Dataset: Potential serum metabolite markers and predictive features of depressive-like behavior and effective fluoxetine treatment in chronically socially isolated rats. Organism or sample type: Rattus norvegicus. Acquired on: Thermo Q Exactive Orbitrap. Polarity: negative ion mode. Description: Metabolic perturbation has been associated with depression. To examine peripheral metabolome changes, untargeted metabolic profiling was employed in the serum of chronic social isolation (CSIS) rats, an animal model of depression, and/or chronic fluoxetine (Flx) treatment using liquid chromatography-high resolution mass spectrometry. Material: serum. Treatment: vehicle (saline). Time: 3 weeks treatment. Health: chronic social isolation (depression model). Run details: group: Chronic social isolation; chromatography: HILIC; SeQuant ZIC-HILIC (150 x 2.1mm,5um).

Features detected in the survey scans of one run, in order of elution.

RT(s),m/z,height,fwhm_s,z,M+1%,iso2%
1017,78.9594,1.0e4,73,-,-,-
1017,187.1095,1.0e4,17,-,-,-
1017,261.1452,9.0e3,20,-,-,-
1017,247.0386,8.6e3,13,-,-,-
1017,378.2412,8.4e3,139,-,-,-
1017,306.9193,8.0e3,26,-,-,-
1017,215.0104,7.9e3,60,-,-,-
1021,126.9372,4.8e5,122,-,-,-
1021,77.0156,1.5e4,20,-,-,-
1021,208.9351,1.0e4,26,-,-,-
1024,211.9141,3.6e4,153,-,-,-
1024,187.0088,1.3e4,70,-,-,-
1024,230.1513,1.2e4,23,-,-,-
1027,290.1723,2.6e4,13,-,-,-
1027,262.9894,1.5e4,56,-,-,-
1027,132.0760,9.1e3,83,-,-,-
1031,89.0223,2.7e5,53,-,-,-
1031,89.0023,6.8e4,33,-,-,-
1031,324.0924,4.6e4,17,-,-,-
1031,307.1024,3.9e4,17,-,-,-
1031,213.9112,2.3e4,192,-,-,-
1031,84.9436,1.2e4,298,-,-,-
1031,202.0422,1.1e4,83,-,-,-
1031,99.9267,8.0e3,33,-,-,-
1034,202.1204,2.3e5,17,-,-,-
1034,229.9527,2.0e4,36,-,-,-
1034,171.9874,1.4e4,30,-,-,-
1034,128.0730,9.8e3,70,-,-,-
1037,75.0090,4.2e5,40,-,-,-
1037,101.0254,3.9e5,33,-,-,-
1037,129.0570,2.9e5,40,-,-,-
1037,277.0127,2.7e5,13,1,7,-
1037,157.0128,2.6e5,215,1,5,-
1037,233.1508,2.5e5,13,1,12,-
1037,199.0707,9.0e4,13,-,-,-
1037,363.0974,8.5e4,13,-,-,-
1037,318.0160,7.5e4,13,-,-,-
1037,221.0127,6.8e4,20,-,-,-
1037,266.9840,6.3e4,13,-,-,-
1037,216.0605,4.1e4,13,-,-,-
1037,185.0130,3.4e4,36,-,-,-
1037,173.1304,3.4e4,10,-,-,-
1037,243.0963,3.0e4,13,-,-,-
1037,189.0419,2.2e4,13,-,-,-
1037,345.0003,2.1e4,17,-,-,-
1037,308.1546,1.8e4,33,-,-,-
1037,77.0157,1.5e4,37,-,-,-
1037,268.9810,1.3e4,13,-,-,-
1037,321.0391,1.3e4,17,-,-,-
1037,275.0336,1.2e4,13,-,-,-
1037,154.9972,1.1e4,50,-,-,-
1037,127.0049,1.0e4,56,-,-,-
1040,187.0427,6.5e4,33,-,-,-
1040,251.0774,4.0e4,36,-,-,-
1040,332.1463,3.1e4,13,-,-,-
1040,186.0464,1.4e4,43,-,-,-
1040,199.0230,1.3e4,30,-,-,-
1040,267.0719,1.2e4,30,-,-,-
1040,129.0400,8.3e3,70,-,-,-
1044,201.0387,1.7e5,96,-,-,-
1044,269.0877,9.4e4,40,-,-,-
1044,89.0345,4.3e4,33,-,-,-
1044,91.0013,1.9e4,83,-,-,-
1044,379.0504,1.2e4,20,-,-,-
1047,174.0028,2.6e5,295,1,5,-
1047,89.0028,6.7e4,53,-,-,-
1047,129.0206,3.4e4,23,-,-,-
1047,224.9997,3.2e4,176,-,-,-
1047,243.9681,2.2e4,50,-,-,-
1047,89.0076,1.9e4,63,-,-,-
1047,118.0061,1.1e4,50,-,-,-
1050,211.0842,3.7e4,13,-,-,-
1050,204.0486,1.2e4,106,-,-,-
1050,119.0264,9.7e3,136,-,-,-
1054,217.0302,1.3e4,36,-,-,-
1054,177.0129,1.0e4,90,-,-,-
1054,180.9245,8.1e3,129,-,-,-
1057,89.0488,3.2e4,13,-,-,-
1061,118.9054,2.0e5,53,-,-,-
1061,101.9820,9.7e3,351,-,-,-
1064,161.0942,9.4e4,13,-,-,-
1067,89.0475,5.3e4,27,-,-,-
1067,92.0335,1.8e4,53,-,-,-
1070,126.9372,5.1e5,86,-,-,-
1070,101.0255,3.3e5,33,-,-,-
1070,86.0002,1.3e5,33,-,-,-
1070,146.9842,4.7e4,185,-,-,-
1070,162.8950,3.8e4,504,-,-,-
1070,242.0521,3.3e4,50,-,-,-
1070,129.0206,3.0e4,33,-,-,-
1070,148.9811,1.6e4,192,-,-,-
1070,306.9993,1.0e4,30,-,-,-
1070,123.0628,9.2e3,33,-,-,-
1070,293.0489,9.1e3,70,-,-,-
1070,340.9602,7.9e3,50,-,-,-
1074,118.9054,2.2e5,26,-,-,-
1074,215.0334,3.5e4,53,-,-,-
1074,238.9499,1.2e4,93,-,-,-
1074,121.0723,1.2e4,123,-,-,-
1074,303.2327,9.8e3,156,-,-,-
